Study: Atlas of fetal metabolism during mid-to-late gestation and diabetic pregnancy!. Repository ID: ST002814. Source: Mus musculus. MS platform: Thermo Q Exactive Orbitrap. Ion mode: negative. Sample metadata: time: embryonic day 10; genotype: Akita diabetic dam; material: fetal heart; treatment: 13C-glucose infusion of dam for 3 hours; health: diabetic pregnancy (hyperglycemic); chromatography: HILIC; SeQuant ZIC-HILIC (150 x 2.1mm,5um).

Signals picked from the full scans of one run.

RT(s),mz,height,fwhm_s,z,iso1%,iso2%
206,163.017,4.7e4,38,-,-,-
206,479.123,4.7e4,69,-,-,-
206,103.026,4.2e4,75,-,-,-
206,218.091,4.2e4,41,-,-,-
206,327.061,4.1e4,57,-,-,-
210,153.018,4.6e5,32,1,7,-
210,437.213,3.1e5,66,1,22,-
210,185.011,3.7e4,38,-,-,-
210,210.080,3.6e4,185,-,-,-
210,231.040,3.3e4,32,-,-,-
210,86.023,2.4e4,38,-,-,-
213,130.050,4.6e5,57,1,7,-
213,407.014,5.6e4,22,-,-,-
213,114.018,5.3e4,57,-,-,-
213,109.039,4.5e4,63,-,-,-
213,165.054,1.8e4,26,-,-,-
216,157.049,3.7e5,16,-,-,-
216,189.003,3.3e5,38,1,7,-
216,117.018,3.0e5,53,-,-,-
216,110.974,2.5e5,29,-,-,-
216,124.999,2.1e5,57,-,-,-
216,164.001,1.6e5,41,-,-,-
216,71.012,1.2e5,69,-,-,-
216,161.008,9.2e4,41,-,-,-
216,170.019,8.6e4,44,-,-,-
216,379.014,4.6e4,25,-,-,-
216,408.114,4.4e4,28,-,-,-
216,222.015,4.3e4,76,-,-,-
216,182.929,3.5e4,72,-,-,-
216,193.081,3.1e4,56,-,-,-
216,182.980,2.8e4,69,-,-,-
219,194.048,1.4e5,54,-,-,-
219,142.049,1.4e5,66,-,-,-
219,153.029,1.2e5,66,-,-,-
219,182.991,9.4e4,181,-,-,-
219,385.128,7.1e4,38,-,-,-
219,88.039,6.5e4,66,-,-,-
219,103.042,5.8e4,50,-,-,-
219,400.091,5.2e4,44,-,-,-
219,218.139,4.9e4,60,-,-,-
219,227.092,4.0e4,94,-,-,-
219,330.086,3.9e4,19,-,-,-
219,356.028,3.8e4,28,-,-,-
219,210.985,3.7e4,32,-,-,-
219,299.149,3.3e4,16,-,-,-
219,214.987,3.3e4,41,-,-,-
219,184.987,3.3e4,81,-,-,-
219,202.071,3.1e4,56,-,-,-
219,344.110,3.0e4,38,-,-,-
219,182.951,2.9e4,28,-,-,-
219,271.058,2.6e4,54,-,-,-
219,197.057,2.5e4,32,-,-,-
222,175.060,2.1e5,22,-,-,-
222,107.059,8.8e4,84,-,-,-
222,100.003,8.1e4,34,-,-,-
222,72.992,5.5e4,47,-,-,-
222,216.131,4.7e4,78,-,-,-
222,221.030,3.8e4,82,-,-,-
222,123.019,3.7e4,57,-,-,-
222,314.100,3.3e4,31,-,-,-
222,253.129,3.0e4,44,-,-,-
222,377.105,2.7e4,28,-,-,-
222,124.006,2.7e4,56,-,-,-
222,203.103,2.2e4,25,-,-,-
222,193.107,1.8e4,22,-,-,-
225,256.155,8.8e4,16,-,-,-
225,158.081,7.9e4,82,-,-,-
225,94.989,6.6e4,53,-,-,-
225,400.136,5.8e4,53,-,-,-
225,167.034,3.8e4,50,-,-,-
225,142.035,3.6e4,62,-,-,-
225,371.037,2.7e4,19,-,-,-
229,298.105,2.7e5,72,-,-,-
229,179.010,1.2e5,50,-,-,-
229,239.058,1.2e5,78,-,-,-
229,103.027,7.5e4,41,-,-,-
229,169.086,7.1e4,47,-,-,-
229,180.032,2.8e4,69,-,-,-
229,132.056,2.1e4,32,-,-,-
229,216.123,2.1e4,25,-,-,-
232,302.986,7.5e4,22,-,-,-
232,103.041,7.1e4,40,-,-,-
232,103.052,6.8e4,37,-,-,-
232,168.012,5.7e4,46,-,-,-
232,299.089,2.0e4,42,-,-,-
235,178.017,3.7e5,40,1,17,-
235,92.023,2.3e5,18,-,-,-
235,92.042,1.9e5,12,-,-,-
235,235.071,1.1e5,25,-,-,-
235,173.044,1.1e5,97,-,-,-
235,93.000,8.9e4,31,-,-,-
235,302.064,7.6e4,16,-,-,-
235,208.118,5.6e4,47,-,-,-
235,90.035,5.4e4,12,-,-,-
235,180.065,3.2e4,50,-,-,-
235,207.086,3.0e4,75,-,-,-
235,93.016,2.9e4,223,-,-,-
235,199.037,2.8e4,28,-,-,-
235,208.060,2.6e4,46,-,-,-
235,205.070,2.5e4,72,-,-,-
235,138.029,2.5e4,19,-,-,-
235,398.121,2.2e4,19,-,-,-
238,160.060,4.7e5,53,1,7,-
238,196.027,2.3e5,47,1,13,-
238,89.045,1.9e5,18,-,-,-
238,82.953,1.6e5,24,-,-,-
238,89.017,1.4e5,18,-,-,-
238,112.050,1.2e5,47,-,-,-
238,92.056,8.8e4,31,-,-,-
238,216.087,6.6e4,63,-,-,-
238,147.044,6.0e4,31,-,-,-
238,263.094,5.2e4,31,-,-,-
238,448.174,5.2e4,47,-,-,-
238,84.950,4.6e4,24,-,-,-
238,193.061,4.3e4,37,-,-,-
238,201.056,4.2e4,28,-,-,-
238,76.969,3.9e4,220,-,-,-
238,274.111,3.8e4,47,-,-,-
238,299.109,3.1e4,31,-,-,-
238,157.013,2.8e4,18,-,-,-
238,139.006,2.8e4,132,-,-,-
238,91.053,2.4e4,40,-,-,-
241,89.000,4.9e5,15,1,13,-
241,89.020,4.8e5,21,1,11,-
241,181.026,4.3e5,53,-,-,-
241,89.011,2.3e5,44,1,14,-
241,92.009,2.1e5,15,-,-,-
241,193.049,9.5e4,44,-,-,-
241,168.023,9.0e4,50,-,-,-
241,402.152,5.5e4,37,-,-,-
241,103.011,5.1e4,22,-,-,-
241,172.060,4.4e4,72,-,-,-
241,296.099,4.2e4,46,-,-,-
241,301.119,3.9e4,63,-,-,-
241,189.047,3.8e4,31,-,-,-
241,255.123,3.4e4,75,-,-,-
241,235.081,2.9e4,50,-,-,-
241,259.118,2.9e4,97,-,-,-
241,230.020,2.4e4,18,-,-,-
244,215.128,3.9e5,75,-,-,-
244,190.071,1.1e5,66,-,-,-
244,182.971,8.2e4,94,-,-,-
244,148.060,6.5e4,31,-,-,-
244,166.060,5.0e4,22,-,-,-
244,198.014,4.6e4,47,-,-,-
244,189.055,4.4e4,34,-,-,-
244,187.006,4.0e4,31,-,-,-
244,292.139,3.9e4,34,-,-,-
244,239.112,3.6e4,37,-,-,-
244,328.044,3.5e4,50,-,-,-
244,243.061,3.3e4,28,-,-,-
244,170.045,3.2e4,59,-,-,-
244,350.108,3.1e4,50,-,-,-
244,254.103,2.7e4,107,-,-,-
244,240.123,2.4e4,25,-,-,-
247,183.041,3.2e5,50,1,8,-
247,91.038,2.7e5,15,-,-,-
247,187.041,2.1e5,37,-,-,-
247,137.023,2.1e5,37,-,-,-
247,190.051,2.0e5,37,-,-,-
247,233.083,1.3e5,31,-,-,-
247,239.139,1.2e5,143,-,-,-
247,92.039,9.0e4,37,-,-,-
247,110.023,7.8e4,44,-,-,-
247,162.076,6.7e4,37,-,-,-
247,135.082,6.4e4,31,-,-,-
247,188.044,5.9e4,31,-,-,-
247,186.044,5.1e4,31,-,-,-
247,150.022,4.7e4,37,-,-,-
247,175.024,4.5e4,37,-,-,-
247,89.090,4.2e4,31,-,-,-
247,120.044,3.7e4,47,-,-,-
247,158.045,3.6e4,100,-,-,-
247,126.018,3.2e4,53,-,-,-
247,317.124,2.9e4,31,-,-,-
247,201.051,2.7e4,28,-,-,-
250,94.037,1.8e5,44,-,-,-
250,92.044,1.7e5,28,-,-,-
250,154.024,1.6e5,62,-,-,-
250,245.077,8.1e4,34,-,-,-
250,300.123,7.1e4,59,-,-,-
250,191.055,6.1e4,47,-,-,-
250,78.994,5.3e4,25,-,-,-
250,89.090,3.8e4,40,-,-,-
250,199.027,3.7e4,37,-,-,-
250,127.013,2.9e4,59,-,-,-
250,235.096,2.7e4,25,-,-,-
250,140.034,2.3e4,53,-,-,-
250,221.081,2.2e4,50,-,-,-
253,168.049,1.8e5,265,-,-,-
253,90.017,1.3e5,40,-,-,-
253,279.125,1.2e5,25,-,-,-
253,162.022,9.7e4,34,-,-,-
253,238.127,7.8e4,116,-,-,-
253,221.011,7.8e4,22,-,-,-
253,213.112,7.1e4,91,-,-,-
253,236.093,6.9e4,31,-,-,-
253,363.080,6.9e4,47,-,-,-
253,126.029,6.1e4,34,-,-,-
253,125.023,4.8e4,50,-,-,-
253,179.055,4.1e4,34,-,-,-
253,232.087,4.1e4,22,-,-,-
253,225.097,3.7e4,25,-,-,-
253,169.024,3.7e4,50,-,-,-
253,285.080,3.4e4,59,-,-,-
253,93.037,3.4e4,40,-,-,-
253,278.129,3.1e4,12,-,-,-
253,105.934,2.8e4,31,-,-,-
253,269.102,2.7e4,25,-,-,-
253,198.024,2.4e4,28,-,-,-
253,244.118,1.9e4,28,-,-,-
256,91.039,5.1e5,31,-,-,-
256,92.023,3.0e5,34,-,-,-
256,164.034,1.9e5,40,-,-,-
256,182.935,9.4e4,28,-,-,-
256,159.028,6.8e4,44,-,-,-
256,195.086,6.3e4,28,-,-,-
256,239.039,6.2e4,28,-,-,-
256,92.046,5.8e4,34,-,-,-
256,226.107,5.7e4,75,-,-,-
256,166.060,5.1e4,31,-,-,-
256,149.054,4.7e4,25,-,-,-
256,571.157,4.1e4,47,-,-,-
256,174.076,4.0e4,44,-,-,-
256,245.139,3.8e4,91,-,-,-
256,174.039,3.6e4,47,-,-,-
256,364.084,3.3e4,40,-,-,-
256,259.154,3.3e4,85,-,-,-
256,168.029,3.3e4,59,-,-,-
256,135.061,3.2e4,22,-,-,-
256,386.181,3.0e4,19,-,-,-
256,239.092,2.9e4,75,-,-,-
256,285.134,2.7e4,25,-,-,-
256,257.102,2.7e4,56,-,-,-
256,272.018,2.6e4,18,-,-,-
256,421.167,2.3e4,16,-,-,-
256,90.049,2.3e4,19,-,-,-
256,155.070,2.2e4,142,-,-,-
256,205.035,2.1e4,38,-,-,-
256,165.021,1.9e4,22,-,-,-
259,89.001,3.4e5,13,-,-,-
259,116.927,2.0e5,19,-,-,-
259,133.049,1.7e5,50,-,-,-
259,92.036,1.6e5,22,-,-,-
259,185.081,1.3e5,50,-,-,-
259,92.057,8.8e4,46,-,-,-
259,226.082,7.2e4,40,-,-,-
259,233.154,6.9e4,246,-,-,-
259,149.044,6.7e4,44,-,-,-
259,306.068,6.0e4,28,-,-,-
259,382.052,5.0e4,40,-,-,-
259,95.979,3.9e4,220,-,-,-
259,122.071,3.7e4,46,-,-,-
259,181.016,3.6e4,22,-,-,-
259,180.040,3.6e4,82,-,-,-
259,267.050,3.2e4,44,-,-,-
259,347.110,3.1e4,34,-,-,-
259,314.091,3.1e4,13,-,-,-
259,166.025,3.1e4,19,-,-,-
259,260.095,2.9e4,50,-,-,-
259,359.124,2.8e4,25,-,-,-
259,126.055,2.6e4,22,-,-,-
259,241.107,2.5e4,72,-,-,-
259,135.030,2.5e4,35,-,-,-
259,310.129,2.4e4,75,-,-,-
259,698.292,2.0e4,47,-,-,-
259,121.018,1.8e4,22,-,-,-
263,201.112,4.8e5,62,1,12,-
263,197.021,3.5e5,44,-,-,-
263,193.071,1.0e5,41,-,-,-
263,204.086,8.8e4,81,-,-,-
263,243.123,8.4e4,53,-,-,-
263,92.037,6.6e4,34,-,-,-
263,223.010,4.9e4,35,-,-,-
263,270.101,4.7e4,19,-,-,-
263,125.045,3.8e4,25,-,-,-
263,182.929,3.7e4,75,-,-,-
263,118.050,3.6e4,87,-,-,-
263,291.040,3.6e4,50,-,-,-
263,173.983,3.1e4,13,-,-,-
263,182.980,2.8e4,139,-,-,-
263,287.103,2.4e4,38,-,-,-
263,246.961,2.3e4,122,-,-,-
263,250.108,2.3e4,47,-,-,-
263,257.239,2.0e4,32,-,-,-
263,145.122,1.9e4,41,-,-,-
266,171.003,2.0e5,62,-,-,-
266,207.076,7.9e4,25,-,-,-
266,264.108,5.2e4,41,-,-,-
266,89.036,4.2e4,22,-,-,-
266,365.087,3.8e4,50,-,-,-
266,363.090,2.9e4,35,-,-,-
266,183.102,2.3e4,88,-,-,-
269,89.046,1.9e5,46,-,-,-
269,281.098,1.4e5,22,-,-,-
269,306.057,1.1e5,19,-,-,-
269,251.031,9.8e4,31,-,-,-
269,302.035,8.6e4,19,-,-,-
269,156.988,5.9e4,25,-,-,-
269,130.091,5.7e4,38,-,-,-
269,308.073,4.6e4,22,-,-,-
269,224.975,4.1e4,13,-,-,-
269,224.092,3.2e4,87,-,-,-
272,89.033,3.4e5,12,-,-,-
272,92.044,1.5e5,12,-,-,-
272,342.120,1.2e5,16,-,-,-
272,236.979,1.1e5,28,-,-,-
272,91.021,8.9e4,136,-,-,-
272,182.937,8.4e4,56,-,-,-
272,130.071,7.0e4,19,-,-,-
272,179.957,6.0e4,22,-,-,-
272,444.198,5.0e4,38,-,-,-
272,445.048,4.8e4,12,-,-,-
272,130.090,4.6e4,35,-,-,-
272,484.162,3.5e4,22,-,-,-
272,267.082,2.6e4,16,-,-,-
272,130.096,2.3e4,19,-,-,-
272,130.092,2.2e4,22,-,-,-
272,276.038,2.0e4,16,-,-,-
275,103.013,2.3e5,31,-,-,-
275,239.987,1.0e5,28,-,-,-
275,220.092,9.1e4,38,-,-,-
275,358.053,7.9e4,22,-,-,-
275,209.948,7.3e4,16,-,-,-
275,231.943,6.4e4,22,-,-,-
275,158.117,5.8e4,41,-,-,-
275,124.983,5.5e4,22,-,-,-
275,231.123,5.4e4,66,-,-,-
275,320.084,4.6e4,25,-,-,-
275,121.024,4.0e4,138,-,-,-
275,350.081,3.8e4,19,-,-,-
275,162.939,3.8e4,25,-,-,-
275,283.088,3.2e4,22,-,-,-
275,443.030,2.9e4,16,-,-,-
275,161.092,2.5e4,19,-,-,-
275,539.186,2.4e4,12,-,-,-
275,200.051,2.3e4,19,-,-,-
275,235.953,2.1e4,22,-,-,-
275,186.957,1.8e4,19,-,-,-
278,217.082,2.5e5,41,1,20,-
278,328.099,1.5e5,22,-,-,-
278,136.006,9.6e4,38,-,-,-
278,280.078,8.6e4,28,-,-,-
278,123.987,7.2e4,28,-,-,-
278,160.097,7.1e4,50,-,-,-
278,300.119,6.6e4,31,-,-,-
278,130.082,4.4e4,28,-,-,-
278,196.072,4.0e4,41,-,-,-
278,330.106,3.1e4,16,-,-,-
278,225.926,3.1e4,16,-,-,-
278,130.077,2.9e4,22,-,-,-
278,257.088,2.9e4,34,-,-,-
278,131.083,2.8e4,35,-,-,-
278,253.049,2.6e4,41,-,-,-
278,265.103,2.3e4,19,-,-,-
278,182.976,2.0e4,22,-,-,-
278,282.084,1.6e4,19,-,-,-
278,207.050,1.3e4,22,-,-,-
281,151.025,1.3e5,31,-,-,-
281,176.055,1.1e5,38,-,-,-
281,202.107,1.0e5,75,-,-,-
281,130.102,8.3e4,35,-,-,-
281,215.986,4.9e4,28,-,-,-
281,281.062,4.8e4,28,-,-,-
281,205.082,2.7e4,22,-,-,-
281,180.029,2.7e4,63,-,-,-
281,148.969,2.3e4,19,-,-,-
281,185.092,1.8e4,22,-,-,-
281,286.108,1.6e4,19,-,-,-
281,138.029,1.6e4,34,-,-,-
284,112.014,3.0e5,25,-,-,-
284,179.066,1.5e5,25,-,-,-
284,100.052,6.5e4,59,-,-,-
284,250.067,3.3e4,22,-,-,-
284,207.025,2.5e4,13,-,-,-
284,341.119,2.4e4,13,-,-,-
284,278.124,2.4e4,34,-,-,-
284,184.097,2.2e4,47,-,-,-
288,144.029,2.8e5,28,1,8,-
288,131.008,1.7e5,31,-,-,-
288,209.040,7.4e4,22,-,-,-
288,130.069,6.7e4,25,-,-,-
288,390.133,6.2e4,50,-,-,-
288,223.992,5.9e4,22,-,-,-
288,296.073,5.5e4,19,-,-,-
288,101.979,4.8e4,31,-,-,-
288,222.026,4.4e4,31,-,-,-
288,136.014,4.3e4,28,-,-,-
288,180.001,3.3e4,16,-,-,-
288,121.024,3.1e4,47,-,-,-
288,166.047,2.1e4,22,-,-,-
288,114.957,1.6e4,25,-,-,-
291,95.024,3.2e5,31,1,5,-
291,119.034,2.7e5,63,-,-,-
291,317.100,1.3e5,41,1,13,-
291,126.018,1.2e5,31,-,-,-
291,187.071,1.0e5,34,-,-,-
291,266.062,9.2e4,19,-,-,-
291,192.032,6.3e4,47,-,-,-
291,108.011,3.9e4,28,-,-,-
